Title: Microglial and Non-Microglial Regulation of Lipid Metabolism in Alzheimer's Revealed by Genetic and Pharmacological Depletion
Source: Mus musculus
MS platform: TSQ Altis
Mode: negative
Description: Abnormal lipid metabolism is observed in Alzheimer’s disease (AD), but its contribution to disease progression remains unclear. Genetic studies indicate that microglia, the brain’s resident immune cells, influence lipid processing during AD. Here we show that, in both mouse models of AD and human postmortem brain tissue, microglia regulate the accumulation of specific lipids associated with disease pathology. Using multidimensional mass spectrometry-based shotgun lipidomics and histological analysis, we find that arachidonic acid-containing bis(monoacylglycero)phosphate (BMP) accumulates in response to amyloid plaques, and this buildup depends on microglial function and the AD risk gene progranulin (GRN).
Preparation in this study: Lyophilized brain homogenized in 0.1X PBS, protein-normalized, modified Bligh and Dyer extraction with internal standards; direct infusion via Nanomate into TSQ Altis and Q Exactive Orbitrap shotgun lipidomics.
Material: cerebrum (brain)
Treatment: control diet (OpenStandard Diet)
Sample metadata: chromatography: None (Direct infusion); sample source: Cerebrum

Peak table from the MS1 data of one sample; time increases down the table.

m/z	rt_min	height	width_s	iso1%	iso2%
799.8	0.43	1.0e5	2	-	-
656.5	0.43	7.7e4	7	-	-
894.6	0.43	7.4e4	3	-	-
956.7	0.43	6.5e4	2	-	-
935.2	0.43	6.1e4	4	-	-
907.2	0.43	5.7e4	3	-	-
609.9	0.43	5.5e4	2	-	-
814.7	0.44	1.2e5	3	-	-
625.2	0.44	9.2e4	4	-	-
506.5	0.44	8.9e4	6	-	-
733.8	0.44	8.6e4	8	-	-
667.7	0.44	7.2e4	4	-	-
903.1	0.44	2.3e4	6	-	-
731.9	0.45	8.3e4	4	-	-
813.2	0.45	8.0e4	3	-	-
674.7	0.45	7.8e4	7	-	-
622.3	0.45	7.3e4	3	-	-
930.6	0.45	5.8e4	12	-	-
873.8	0.45	5.3e4	13	-	-
997.6	0.45	4.5e4	3	-	-
973.1	0.45	4.2e4	7	-	-
511.2	0.45	4.0e4	4	-	-
630.6	0.46	8.1e4	9	-	-
595.1	0.47	7.9e4	2	-	-
691.5	0.48	1.3e5	3	55	-
657.9	0.48	9.6e4	6	-	-
